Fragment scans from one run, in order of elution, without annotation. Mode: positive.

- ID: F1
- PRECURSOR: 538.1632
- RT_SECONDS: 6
n  m/z  интенсивность
1  538.1639  999
2  536.5951  33
3  521.1227  137
4  505.1049  170
5  417.8851  33
6  417.0364  67
7  149.0645  33

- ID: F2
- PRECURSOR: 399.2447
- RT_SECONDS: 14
n  m/z  интенсивность
1  399.2433  999
2  354.9146  370
3  338.9727  259
4  299.1547  370
5  59.0655  518
6  59.0612  370

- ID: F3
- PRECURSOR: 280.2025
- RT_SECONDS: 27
n  m/z  интенсивность
1  280.2031  166
2  206.0928  532
3  206.0888  633
4  206.0847  500
5  205.0820  268
6  150.0354  232
7  150.0302  800
8  150.0250  800
9  149.0315  199
10  149.0246  999
11  149.0195  699

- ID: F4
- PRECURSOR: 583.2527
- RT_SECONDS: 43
n  m/z  интенсивность
1  583.2516  999
2  581.4275  58
3  548.4301  61
4  477.3759  29
5  467.9611  29
6  458.9638  29
7  414.8789  29
8  396.9747  29
9  377.9393  29
10  345.1770  29
11  299.1430  119
12  297.1206  58
13  155.1018  29

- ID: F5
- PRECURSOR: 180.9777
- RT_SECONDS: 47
n  m/z  интенсивность
1  180.9801  668
2  180.9763  999
3  163.1334  145
4  140.0034  331
5  139.9984  761
6  98.9797  430
7  98.9769  476
8  98.9740  574
9  98.9712  238

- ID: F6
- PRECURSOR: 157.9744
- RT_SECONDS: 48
n  m/z  интенсивность
1  157.9776  181
2  157.9722  120
3  140.0017  58
4  98.9783  999
5  98.9741  780
6  97.9996  58

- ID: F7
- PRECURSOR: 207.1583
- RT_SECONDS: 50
n  m/z  интенсивность
1  207.1614  608
2  207.1553  999
3  151.1001  223
4  151.0966  223
5  151.0931  168
6  151.0896  109
7  146.9212  223
8  146.9143  168
9  133.0881  277
10  133.0816  109
11  131.1069  109
12  101.0938  109
13  89.0630  331
14  89.0590  168

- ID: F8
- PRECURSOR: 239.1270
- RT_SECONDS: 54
n  m/z  интенсивность
1  239.1286  999
2  197.0903  77
3  177.1122  77
4  163.0740  751
5  163.0686  395
6  133.0848  159
7  105.0353  159
8  59.0503  159

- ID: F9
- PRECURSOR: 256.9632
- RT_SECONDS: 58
n  m/z  интенсивность
1  256.9635  999
2  239.1923  82
3  214.9508  82
4  196.9200  126
5  173.1225  82
6  166.0665  41
7  154.9311  82
8  85.0999  41
9  85.0921  41

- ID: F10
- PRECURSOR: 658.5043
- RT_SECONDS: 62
n  m/z  интенсивность
1  658.5111  999
2  658.5002  680
3  656.8263  51
4  656.6018  51
5  656.4497  51
6  656.3520  51
7  373.2567  103
8  286.1425  103

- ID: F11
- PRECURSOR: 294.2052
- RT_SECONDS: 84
n  m/z  интенсивность
1  294.2075  789
2  294.2027  999
3  277.1914  125
4  277.1796  453
5  277.1726  166
6  277.1679  206
7  221.1240  453
8  221.1177  619
9  221.1135  704
10  203.1082  206
11  203.1022  206
12  161.0937  81

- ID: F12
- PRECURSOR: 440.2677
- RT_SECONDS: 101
n  m/z  интенсивность
1  440.2694  476
2  440.2635  999
3  423.2484  238
4  423.2397  331
5  423.2339  285
6  423.2281  145
7  311.1192  191
8  311.1093  238
9  311.1043  145
10  198.9931  331
11  198.9871  285
12  198.9831  145
13  180.9802  191
14  113.1367  93

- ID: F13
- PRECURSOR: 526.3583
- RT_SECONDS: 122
n  m/z  интенсивность
1  526.3544  835
2  509.4102  508
3  509.3975  508
4  468.3116  671
5  468.3054  999
6  468.2963  328
7  89.0575  164

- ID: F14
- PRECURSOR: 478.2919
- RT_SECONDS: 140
n  m/z  интенсивность
1  478.2925  737
2  460.2627  103
3  337.2816  422
4  337.2764  999
5  337.2634  474
6  88.1109  51

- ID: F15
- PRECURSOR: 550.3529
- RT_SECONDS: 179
n  m/z  интенсивность
1  550.3605  999
2  550.3538  885
3  522.3660  177
4  522.3531  291
5  522.3402  291
6  184.0689  177

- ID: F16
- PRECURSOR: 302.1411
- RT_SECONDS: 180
n  m/z  интенсивность
1  302.1414  999
2  285.2518  89
3  285.2137  89
4  227.1738  89
5  217.2002  44
6  216.9650  44
7  215.1602  44
8  203.0278  44
9  200.1192  44
10  198.0022  44
11  179.1189  44
12  169.1581  44
13  74.1057  44
14  74.0571  44

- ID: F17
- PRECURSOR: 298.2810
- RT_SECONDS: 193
n  m/z  интенсивность
1  298.2834  999
2  298.2786  523
3  282.0609  47
4  281.2903  47
5  281.2595  47
6  280.2107  47
7  280.1942  47
8  280.1209  47
9  270.2050  47
10  266.2482  238
11  256.9749  145
12  248.2421  191
13  192.1807  93

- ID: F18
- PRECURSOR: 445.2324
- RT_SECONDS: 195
n  m/z  интенсивность
1  445.2346  999
2  445.2287  586
3  429.1027  103
4  429.0822  67
5  344.1405  67
6  59.0623  137
7  59.0579  33

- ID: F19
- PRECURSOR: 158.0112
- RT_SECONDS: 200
n  m/z  интенсивность
1  158.0151  603
2  158.0116  999
3  140.0053  48
4  116.0393  27
5  98.9771  898
6  97.9914  75
7  54.9946  48

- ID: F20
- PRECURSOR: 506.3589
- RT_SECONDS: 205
n  m/z  интенсивность
1  506.3664  947
2  506.3600  788
3  506.3537  999
4  424.1384  51
5  421.2046  51
6  420.2135  51
7  407.7290  51
8  405.2137  51
9  402.2527  51
10  402.2216  51
11  184.0726  51
12  181.0278  51
13  124.9998  51
14  59.0666  51

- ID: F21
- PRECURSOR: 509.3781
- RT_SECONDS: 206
n  m/z  интенсивность
1  509.3784  999
2  468.2230  38
3  465.1951  76
4  465.1677  38
5  449.2710  38
6  429.2135  38
7  426.2768  38
8  59.0610  38

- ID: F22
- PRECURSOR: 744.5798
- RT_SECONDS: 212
n  m/z  интенсивность
1  744.5878  999
2  744.5801  694
3  744.5724  744
4  686.3284  42
5  685.1518  42
6  685.1074  42
7  161.1116  42
8  133.0865  42

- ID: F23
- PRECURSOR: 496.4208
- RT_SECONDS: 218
n  m/z  интенсивность
1  496.4257  500
2  496.4193  999
3  479.3987  299
4  479.3863  201
5  479.3770  152
6  409.1763  98

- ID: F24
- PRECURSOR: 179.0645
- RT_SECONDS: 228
n  m/z  интенсивность
1  179.0674  721
2  179.0618  999
3  120.9792  277
4  120.0517  277
5  92.0545  277

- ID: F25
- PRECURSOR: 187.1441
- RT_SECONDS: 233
n  m/z  интенсивность
1  187.1407  999
2  145.0960  281
3  128.0878  141
4  127.9791  141
5  127.0920  141
6  123.0329  141
7  109.1022  141
8  104.9918  141
9  88.0246  436
10  88.0193  436
11  81.0692  141
12  55.0574  141

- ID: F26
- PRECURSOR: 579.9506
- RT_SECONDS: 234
n  m/z  интенсивность
1  579.9560  500
2  579.9458  999
3  571.4099  621
4  89.0592  122

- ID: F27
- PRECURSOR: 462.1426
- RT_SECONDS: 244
n  m/z  интенсивность
1  462.1412  945
2  445.1216  945
3  445.1156  999
4  445.1037  386
5  429.1029  168
6  429.0941  500
7  429.0854  331
8  429.0707  168
9  341.0079  109

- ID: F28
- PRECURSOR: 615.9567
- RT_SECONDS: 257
n  m/z  интенсивность
1  615.9656  549
2  615.9586  879
3  615.9481  999
4  607.4496  58
5  606.9344  58
6  221.1299  58
7  73.0751  29

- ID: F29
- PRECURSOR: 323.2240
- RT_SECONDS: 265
n  m/z  интенсивность
1  323.2273  999
2  323.2197  500
3  240.9961  35
4  237.1621  35
5  222.0872  35
6  84.0824  35
7  59.0665  35

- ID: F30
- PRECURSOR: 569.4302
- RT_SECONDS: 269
n  m/z  интенсивность
1  569.4357  815
2  569.4256  999
3  552.4370  150
4  534.4507  97
5  477.3661  97
6  157.1000  97

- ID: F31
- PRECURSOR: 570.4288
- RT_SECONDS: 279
n  m/z  интенсивность
1  570.4366  999
2  570.4299  747
3  553.4428  252
4  553.4096  162
5  371.2251  162
6  59.0654  81

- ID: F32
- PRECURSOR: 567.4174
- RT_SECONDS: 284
n  m/z  интенсивность
1  567.4174  999
2  565.6719  51
3  565.6350  51
4  549.3987  160
5  549.3888  160
6  147.1147  103
7  88.1135  51

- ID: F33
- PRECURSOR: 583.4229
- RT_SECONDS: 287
n  m/z  интенсивность
1  583.4249  749
2  583.4181  999
3  523.9233  61
4  495.8725  61
5  482.2311  61
6  480.2195  61
7  477.8508  61
8  461.8038  61
9  454.8499  61
10  335.2374  61
11  222.1566  61
12  117.1130  61
13  59.0687  61
14  59.0633  61

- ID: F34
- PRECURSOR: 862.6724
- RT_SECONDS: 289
n  m/z  интенсивность
1  862.6841  813
2  862.6717  999
3  778.8455  60
4  764.3909  60
5  758.9280  60
6  755.8212  60
7  755.7513  60
8  731.1964  60
9  712.8936  60
10  698.7798  60
11  695.7764  60
12  583.4177  60
13  579.4623  60
14  385.3635  60

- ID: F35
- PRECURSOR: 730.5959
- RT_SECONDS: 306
n  m/z  интенсивность
1  730.6035  734
2  730.5958  999
3  684.5328  64
4  679.1095  64
5  670.7699  64
6  668.9232  64
7  668.8611  64
8  315.2620  64

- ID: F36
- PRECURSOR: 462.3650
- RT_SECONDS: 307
n  m/z  интенсивность
1  462.3651  286
2  453.8464  217
3  445.1415  426
4  445.1326  642
5  445.1266  999
6  445.1207  859
7  445.1147  782
8  445.0998  286
9  429.1108  217
10  429.0845  356
11  429.0786  286
12  341.0176  286
13  341.0097  140

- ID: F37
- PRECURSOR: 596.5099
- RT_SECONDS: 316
n  m/z  интенсивность
1  596.5128  999
2  596.5025  700
3  594.6543  98
4  579.4959  299
5  579.4857  152
6  579.4619  152
7  561.4825  152
8  327.1989  98

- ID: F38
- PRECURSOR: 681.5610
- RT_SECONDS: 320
n  m/z  интенсивность
1  681.9963  277
2  681.5868  277
3  681.5757  554
4  681.5684  722
5  681.5610  554
6  681.5499  554
7  681.5425  386
8  681.5352  445
9  681.5278  223
10  681.5130  331
11  681.4982  608
12  681.4872  999
13  681.4761  554
14  681.4688  445

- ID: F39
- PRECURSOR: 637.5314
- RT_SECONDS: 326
n  m/z  интенсивность
1  637.9919  152
2  637.9705  303
3  637.9562  333
4  637.5494  303
5  637.5352  490
6  637.5209  315
7  637.5102  190
8  637.4995  247
9  637.4924  339
10  637.4852  401
11  637.4709  999
12  637.4603  743
13  637.4495  773
14  637.4424  306

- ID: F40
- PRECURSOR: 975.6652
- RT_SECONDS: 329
n  m/z  интенсивность
1  975.6713  664
2  975.6581  999
3  914.0648  53
4  913.5352  53
5  896.9142  53
6  890.6837  53
7  885.2651  53
8  106.9423  53

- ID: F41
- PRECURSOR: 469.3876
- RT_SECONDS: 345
n  m/z  интенсивность
1  469.3946  803
2  469.3854  999
3  381.1810  98
4  351.1236  98
5  59.0621  304
6  58.0803  98

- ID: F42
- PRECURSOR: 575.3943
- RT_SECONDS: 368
n  m/z  интенсивность
1  575.4023  999
2  517.1702  34
3  516.4893  34
4  515.0966  34
5  513.8724  34
6  512.4577  34
7  493.7795  34
8  490.9297  34
9  489.1938  34
10  487.8479  34
11  486.3075  34
12  59.0730  69
13  59.0621  69
14  59.0567  34

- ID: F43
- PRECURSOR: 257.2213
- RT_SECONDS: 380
n  m/z  интенсивность
1  257.2195  768
2  240.1525  577
3  240.1481  384
4  196.9101  384
5  173.1282  999
6  147.1217  384
7  131.0860  384

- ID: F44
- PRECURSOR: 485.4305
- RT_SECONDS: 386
n  m/z  интенсивность
1  485.4354  655
2  485.4261  999
3  59.0634  279

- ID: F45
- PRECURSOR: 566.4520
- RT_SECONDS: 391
n  m/z  интенсивность
1  566.4496  999
2  490.4449  35
3  486.3669  35
4  478.9421  35
5  462.9162  35
6  462.2112  35
7  460.8210  35
8  448.1375  35
9  424.1972  35
10  408.9144  35
11  398.8064  35
12  349.2391  35
13  104.1121  35
14  59.0579  35

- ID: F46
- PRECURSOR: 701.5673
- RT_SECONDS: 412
n  m/z  интенсивность
1  701.5681  999
2  684.3887  244
3  184.0723  122

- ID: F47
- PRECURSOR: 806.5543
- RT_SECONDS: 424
n  m/z  интенсивность
1  806.5515  999
2  621.4595  53
3  621.4102  53
4  170.1130  53
5  124.0398  53

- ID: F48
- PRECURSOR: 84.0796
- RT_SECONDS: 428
n  m/z  интенсивность
1  84.0851  999
2  84.0812  948
3  84.0773  578
4  84.0410  51

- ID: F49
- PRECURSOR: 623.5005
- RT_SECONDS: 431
n  m/z  интенсивность
1  623.4970  999
2  59.0688  49

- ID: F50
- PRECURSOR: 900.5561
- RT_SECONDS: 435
n  m/z  интенсивность
1  900.5616  999
2  900.5446  964
3  883.5513  322
4  883.5303  291
5  883.5219  291
6  883.5093  193
7  623.5151  458
8  623.5081  329
9  623.5010  424
10  623.4904  591
11  623.4728  228

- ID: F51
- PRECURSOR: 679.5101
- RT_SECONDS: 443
n  m/z  интенсивность
1  679.5130  999
2  679.5057  999
3  617.9606  50
4  617.2373  50
5  613.9071  50
6  604.4915  50
7  592.0540  50
8  555.8235  50
9  508.7929  50
10  384.9371  50
11  381.0191  50
12  186.0718  50
13  185.0671  50
14  184.0728  50

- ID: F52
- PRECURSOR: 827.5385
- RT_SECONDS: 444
n  m/z  интенсивность
1  827.5351  999
2  810.5162  142
3  589.4600  92
4  550.4923  188
5  550.4857  188
6  550.4790  234
7  104.1019  46

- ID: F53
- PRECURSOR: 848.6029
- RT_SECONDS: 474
n  m/z  интенсивность
1  848.6110  595
2  848.6027  589
3  848.5945  999
4  831.5875  312
5  831.5753  514
6  831.5549  229
7  571.5677  198
8  571.5609  285
9  571.5508  371
10  571.5441  514
11  571.5272  198

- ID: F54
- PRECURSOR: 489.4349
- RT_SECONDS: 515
n  m/z  интенсивность
1  489.4373  518
2  489.4311  702
3  431.3973  297
4  431.3915  405
5  431.3827  999
6  431.3739  405
7  431.3680  257
8  431.3621  148
9  430.3943  112
10  430.3767  112
11  60.0764  72
12  59.0612  72

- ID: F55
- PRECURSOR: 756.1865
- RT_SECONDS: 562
n  m/z  интенсивность
1  184.0689  999

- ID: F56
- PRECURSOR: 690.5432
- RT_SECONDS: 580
n  m/z  интенсивность
1  690.5427  999
2  597.6802  42
3  566.7919  42
4  549.4686  85
5  184.0671  131
6  178.1256  42

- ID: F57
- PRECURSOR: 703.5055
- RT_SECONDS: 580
n  m/z  интенсивность
1  703.4974  999
2  184.0709  756
3  184.0652  244

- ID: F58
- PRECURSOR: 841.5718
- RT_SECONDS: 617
n  m/z  интенсивность
1  841.5781  713
2  841.5698  999
3  783.5905  140
4  179.1223  140
5  178.1272  426
6  178.1215  538

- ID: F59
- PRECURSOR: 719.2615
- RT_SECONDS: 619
n  m/z  интенсивность
1  719.2518  999
2  685.4016  500
3  675.1240  500
4  671.2601  500
5  657.4110  500
6  637.4876  500
7  612.7609  500
8  185.0785  500
9  184.0746  999
10  86.0962  500

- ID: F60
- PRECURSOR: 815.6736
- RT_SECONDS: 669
n  m/z  интенсивность
1  815.6758  999
2  815.6637  889
3  810.5913  311
4  757.6506  273
5  757.6389  714
6  757.6311  672
7  757.6078  878
8  757.6000  672
9  757.5922  353

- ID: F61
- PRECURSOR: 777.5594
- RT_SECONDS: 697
n  m/z  интенсивность
1  777.5688  562
2  777.5571  999
3  725.2413  54
4  719.5944  54
5  719.5527  54
6  184.0769  54

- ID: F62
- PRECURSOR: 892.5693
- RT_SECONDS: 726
n  m/z  интенсивность
1  892.5770  999
2  892.5643  864
3  798.6536  150
4  524.3275  75

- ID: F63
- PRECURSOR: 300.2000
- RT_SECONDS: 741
n  m/z  интенсивность
1  300.1967  737
2  283.2577  103
3  283.1816  577
4  283.1745  999
5  283.1697  788
6  177.1085  103
7  147.1165  103
8  133.0832  160
9  89.0564  103

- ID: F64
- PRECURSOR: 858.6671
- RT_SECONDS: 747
n  m/z  интенсивность
1  858.6757  928
2  858.6674  928
3  858.6550  999
4  800.6392  506
5  800.6271  717
6  800.6152  717
7  800.6072  788
8  800.5912  506

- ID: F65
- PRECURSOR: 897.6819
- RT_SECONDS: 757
n  m/z  интенсивность
1  897.6870  999
2  897.6785  999
3  839.6621  449
4  839.6498  519
5  839.6294  588
6  839.6212  911
7  839.6130  911
8  839.6048  519
9  838.6307  259

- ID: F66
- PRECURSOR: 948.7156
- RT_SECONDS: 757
n  m/z  интенсивность
1  948.7167  753
2  948.7079  999
3  917.9672  48
4  890.6989  48
5  888.8192  48
6  886.6091  48
7  390.3385  48

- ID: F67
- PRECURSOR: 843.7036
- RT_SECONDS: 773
n  m/z  интенсивность
1  843.7120  999
2  843.7039  633
3  843.6956  839
4  785.6893  263
5  785.6655  958
6  785.6536  850
7  785.6417  850
8  785.6298  850
9  785.6140  263
10  783.1487  108
11  771.6733  108

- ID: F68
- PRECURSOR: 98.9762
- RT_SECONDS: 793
n  m/z  интенсивность
1  98.9769  999
2  98.9741  632
3  80.9726  48
4  58.0687  71
5  56.9693  23
6  56.9639  23
7  56.0580  23
8  54.9957  117
9  54.9883  163

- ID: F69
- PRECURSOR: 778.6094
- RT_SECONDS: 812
n  m/z  интенсивность
1  778.6160  608
2  778.6042  999
3  392.2807  42
4  184.0685  42

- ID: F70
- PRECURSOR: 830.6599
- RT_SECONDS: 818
n  m/z  интенсивность
1  830.6704  760
2  830.6582  942
3  830.6500  999
4  772.6227  346
5  772.6109  290
6  385.2686  113

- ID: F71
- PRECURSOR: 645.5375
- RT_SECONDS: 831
n  m/z  интенсивность
1  645.5397  999
2  645.5290  692
3  603.5488  120

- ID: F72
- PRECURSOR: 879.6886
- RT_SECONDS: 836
n  m/z  интенсивность
1  879.6987  999
2  879.6861  830
3  879.6777  608
4  835.6676  164
5  819.5677  106
6  819.5192  164

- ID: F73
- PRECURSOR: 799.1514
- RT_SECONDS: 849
n  m/z  интенсивность
1  799.1624  999
2  799.1544  938
3  799.1464  686
4  788.6804  625
5  788.6645  625
6  787.6887  435
7  787.6688  815
8  787.6609  625
9  787.6451  502

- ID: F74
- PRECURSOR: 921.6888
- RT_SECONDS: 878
n  m/z  интенсивность
1  921.6918  790
2  921.6790  999
3  859.6492  146
4  839.6916  146
5  838.6806  57

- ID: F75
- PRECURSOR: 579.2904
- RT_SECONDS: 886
n  m/z  интенсивность
1  579.2957  500
2  579.2888  450
3  301.1448  651
4  301.1399  999
5  301.1350  602
6  301.1301  348

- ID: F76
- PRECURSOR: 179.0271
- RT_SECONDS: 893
n  m/z  интенсивность
1  179.0278  999
2  179.0240  314
3  162.0040  160
4  161.9968  160
5  138.0012  314
6  137.9979  371
7  120.9792  371
8  120.9761  211
9  120.9714  211

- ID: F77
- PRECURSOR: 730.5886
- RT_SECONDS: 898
n  m/z  интенсивность
1  730.5826  999
2  274.1907  57

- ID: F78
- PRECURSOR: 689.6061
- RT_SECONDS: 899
n  m/z  интенсивность
1  689.6755  218
2  689.6495  309
3  689.6347  421
4  689.6273  426
5  689.6124  999
6  689.6050  852
7  689.5902  690
8  689.5790  527
9  689.5605  675
10  689.5234  467
11  689.5160  259
12  689.5085  416
13  689.4974  309
14  689.4863  208

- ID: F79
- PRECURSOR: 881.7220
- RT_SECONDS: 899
n  m/z  интенсивность
1  881.7300  924
2  881.7173  999
3  59.0700  100

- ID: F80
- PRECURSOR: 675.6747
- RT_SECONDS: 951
n  m/z  интенсивность
1  675.6832  606
2  675.6758  560
3  675.6648  999
4  369.3659  343
5  369.3604  639
6  369.3550  681
7  369.3469  681
8  369.3387  556

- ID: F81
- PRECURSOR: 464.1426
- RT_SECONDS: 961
n  m/z  интенсивность
1  464.1378  743
2  447.1229  622
3  447.1139  999
4  447.1050  938
5  431.0797  500
6  74.0991  317
7  74.0942  317

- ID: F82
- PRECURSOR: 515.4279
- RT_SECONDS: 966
n  m/z  интенсивность
1  515.4291  924
2  515.4227  999
3  513.8105  149
4  457.3083  455
5  457.2932  306
6  457.2872  231
7  329.2159  231
8  329.2031  306
9  143.0117  231
10  88.1120  149

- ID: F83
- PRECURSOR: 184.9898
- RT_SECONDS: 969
n  m/z  интенсивность
1  184.9899  999
2  167.9744  487
3  142.9358  755
4  84.0798  755

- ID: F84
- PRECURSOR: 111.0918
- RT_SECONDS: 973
n  m/z  интенсивность
1  111.0932  554
2  111.0887  999
3  83.0633  168
4  83.0581  54
5  83.0478  54
6  82.9976  54
7  70.0797  54
8  70.0679  54
9  69.0827  54
10  69.0709  109
11  69.0439  109
12  68.0508  54
13  68.0286  54
14  67.0648  54

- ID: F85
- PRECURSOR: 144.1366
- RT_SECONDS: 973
n  m/z  интенсивность
1  144.1377  999
2  144.1326  293
3  102.0906  178
4  60.0501  115
5  60.0446  293
6  57.0716  57

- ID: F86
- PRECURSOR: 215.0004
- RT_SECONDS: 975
n  m/z  интенсивность
1  215.0005  999
2  157.0256  178
3  156.9477  276
4  131.0843  178
5  59.0622  455

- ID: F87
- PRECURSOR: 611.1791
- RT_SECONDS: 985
n  m/z  интенсивность
1  611.1856  718
2  611.1786  999
3  611.1717  663
4  356.0679  143
5  59.0695  46

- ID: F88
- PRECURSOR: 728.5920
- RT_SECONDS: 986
n  m/z  интенсивность
1  728.5999  719
2  728.5922  999
3  684.8729  93

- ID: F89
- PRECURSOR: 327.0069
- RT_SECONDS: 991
n  m/z  интенсивность
1  327.0022  999
2  251.0028  464
3  250.9961  398
4  244.9512  202
5  174.9919  333
6  174.9881  333
7  98.9839  333

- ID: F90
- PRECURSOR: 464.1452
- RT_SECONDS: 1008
n  m/z  интенсивность
1  464.1468  999
2  464.1407  662
3  447.1258  608
4  447.1198  771
5  447.1049  608
6  431.0913  282
7  74.0955  217

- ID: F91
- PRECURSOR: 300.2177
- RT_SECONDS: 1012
n  m/z  интенсивность
1  283.2582  61
2  283.1773  877
3  283.1702  999
4  242.0482  123
5  241.9954  123
6  179.0206  123
7  177.1069  123
8  133.0833  251
9  89.0605  251
10  59.0678  123

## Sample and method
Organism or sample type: Homo sapiens
Preparation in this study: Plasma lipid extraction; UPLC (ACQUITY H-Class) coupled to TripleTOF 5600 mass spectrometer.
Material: plasma
Clinical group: cervical intraepithelial neoplasia grade 1
Data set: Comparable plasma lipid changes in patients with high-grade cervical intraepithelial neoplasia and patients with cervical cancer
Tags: Cervical cancer, Lipid metabolism
Repository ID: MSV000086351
